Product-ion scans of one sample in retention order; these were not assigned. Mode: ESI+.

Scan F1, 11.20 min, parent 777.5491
184.071 5, 337.274 2, 497.309 5, 521.311 12, 522.315 5,
777.550 100

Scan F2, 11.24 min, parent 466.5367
465.233 4, 466.489 13, 466.537 100

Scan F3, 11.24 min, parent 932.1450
117.093 1, 157.124 2, 233.176 1, 476.294 1, 621.417 3,
679.471 2, 737.505 1, 930.618 28, 932.147 100

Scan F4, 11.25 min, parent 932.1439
87.043 2, 99.080 2, 389.250 2, 447.296 3, 505.329 2,
506.336 2, 563.372 1, 621.423 2, 649.410 2, 679.454 3,
737.509 1, 765.494 2, 795.535 2, 853.588 1, 911.623 2,
929.157 1, 929.660 1, 930.619 44, 932.143 100

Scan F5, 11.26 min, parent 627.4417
117.089 10, 215.142 8, 389.251 9, 447.292 19, 467.309 10,
542.010 17, 563.374 15, 621.417 9, 624.037 100, 624.381 37,
625.036 17, 625.307 25, 625.391 18

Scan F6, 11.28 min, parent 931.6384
87.047 2, 177.124 2, 186.124 1, 417.251 2, 447.297 2,
475.289 3, 533.324 3, 591.375 2, 649.419 3, 708.449 1,
737.501 2, 765.498 2, 881.589 1, 908.118 1, 928.651 3,
931.633 100

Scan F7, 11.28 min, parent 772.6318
107.085 4, 121.104 5, 135.115 5, 184.072 6, 247.247 5,
248.248 5, 264.272 9, 282.280 22, 283.280 6, 328.333 5,
329.323 4, 574.553 7, 576.557 4, 592.565 100, 593.570 41,
594.580 14, 610.575 38, 611.574 16, 612.586 4, 645.538 6,
769.429 4

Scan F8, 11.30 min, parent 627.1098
331.214 6, 380.245 6, 542.015 7, 621.427 6, 623.015 5,
624.035 100, 624.379 27, 625.044 12, 625.303 9, 625.381 17

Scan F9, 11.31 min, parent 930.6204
87.045 1, 99.082 1, 157.123 1, 175.135 2, 200.120 2,
229.141 1, 389.246 1, 417.240 1, 475.288 2, 533.333 1,
591.372 2, 649.408 3, 707.450 4, 765.498 1, 766.486 1,
823.540 3, 881.584 2, 882.599 1, 928.132 2, 928.632 2,
930.619 100

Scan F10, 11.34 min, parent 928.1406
157.123 67, 417.243 56, 475.286 91, 533.327 99, 591.377 68,
649.411 100, 650.417 61, 707.457 64, 708.463 43, 823.539 86,
881.599 50, 928.140 88

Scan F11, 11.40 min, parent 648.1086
115.962 2, 648.106 100

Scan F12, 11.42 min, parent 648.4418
380.249 1, 409.271 2, 467.323 2, 505.336 1, 632.439 1,
648.442 100

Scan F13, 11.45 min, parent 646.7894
117.093 55, 313.200 61, 331.207 63, 409.267 100, 410.269 60,
505.333 94, 591.371 84

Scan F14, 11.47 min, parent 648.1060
117.090 1, 186.126 1, 313.195 1, 380.242 1, 380.748 1,
389.247 1, 409.268 1, 438.291 1, 447.296 2, 467.301 1,
496.329 2, 505.332 2, 621.421 2, 632.074 1, 632.424 2,
645.486 2, 645.536 1, 646.530 1, 646.568 1, 648.107 100

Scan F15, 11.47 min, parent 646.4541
157.104 63, 157.123 43, 215.154 44, 380.243 45, 409.274 80,
438.287 45, 467.307 86, 496.333 42, 505.326 43, 563.379 100,
621.420 73, 632.425 54, 643.499 45

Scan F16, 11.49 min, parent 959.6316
87.046 2, 117.091 2, 175.134 3, 186.127 2, 200.121 3,
417.251 3, 533.333 3, 649.419 2, 957.181 3, 957.658 3,
959.639 100

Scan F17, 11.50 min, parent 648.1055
117.091 1, 351.231 1, 389.249 1, 417.242 1, 429.296 1,
438.290 1, 438.790 1, 447.296 2, 496.329 1, 563.384 1,
632.078 1, 632.430 1, 645.537 2, 646.543 1, 648.105 100

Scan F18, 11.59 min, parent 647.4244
438.290 10, 467.304 9, 587.554 10, 645.540 30, 647.424 100

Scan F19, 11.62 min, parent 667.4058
510.570 7, 651.775 6, 667.412 100

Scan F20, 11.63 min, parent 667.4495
409.273 4, 447.284 3, 496.344 4, 651.763 3, 667.446 100

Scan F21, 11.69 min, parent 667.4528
313.193 1, 365.110 1, 438.293 1, 447.291 1, 467.312 1,
481.302 1, 505.344 1, 525.856 1, 651.445 1, 651.772 2,
652.099 1, 667.450 100

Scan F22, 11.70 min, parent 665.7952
186.123 53, 359.216 50, 409.269 62, 409.773 68, 447.298 67,
510.566 49, 533.336 100, 563.369 54, 651.768 81, 652.110 64,
663.460 78

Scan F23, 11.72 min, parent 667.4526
157.103 1, 380.242 1, 394.251 1, 394.757 1, 409.280 1,
438.285 1, 447.292 1, 467.806 1, 505.330 2, 510.568 1,
525.352 1, 563.381 1, 621.424 1, 651.441 3, 651.769 2,
652.107 1, 665.535 1, 667.452 100

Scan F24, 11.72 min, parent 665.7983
87.045 53, 175.133 56, 313.196 50, 359.202 55, 389.260 62,
409.262 52, 409.768 54, 423.771 44, 438.282 99, 447.290 75,
481.804 44, 487.333 50, 496.324 50, 505.331 85, 564.372 47,
622.031 45, 651.435 75, 651.777 65, 652.096 89, 662.451 61,
663.464 100

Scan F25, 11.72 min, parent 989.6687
707.454 4, 989.674 100

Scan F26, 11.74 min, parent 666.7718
117.091 3, 233.180 3, 380.250 3, 438.293 3, 447.294 6,
452.301 3, 467.309 3, 496.333 5, 496.832 3, 505.340 4,
510.555 4, 525.354 3, 563.372 3, 621.420 4, 651.432 7,
651.777 6, 652.102 6, 652.435 6, 661.448 3, 664.525 3,
666.771 100

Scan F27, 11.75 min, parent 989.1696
533.330 4, 989.166 100

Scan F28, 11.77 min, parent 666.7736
175.132 3, 351.241 3, 380.249 8, 389.250 6, 409.265 5,
438.298 6, 447.299 4, 505.333 3, 510.548 3, 554.891 3,
651.437 6, 664.572 4, 666.771 100

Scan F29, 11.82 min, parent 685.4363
667.782 1, 685.437 100

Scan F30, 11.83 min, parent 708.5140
439.213 9, 495.268 52, 496.272 18, 551.330 98, 552.337 41,
553.337 6, 607.393 100, 608.393 36, 609.397 7, 663.452 92,
664.458 49, 665.460 10, 688.495 4, 705.496 8, 705.801 6

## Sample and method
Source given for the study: food metagenome
Acquired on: maXis
Sample: treatment: raw; extract: ethanol; method: C18 RP-UHPLC, maXis Impact QTOF, positive mode; material: beet
Dataset: Qiime2 Metabolomics Plugin - Tutorial - Categorical Data
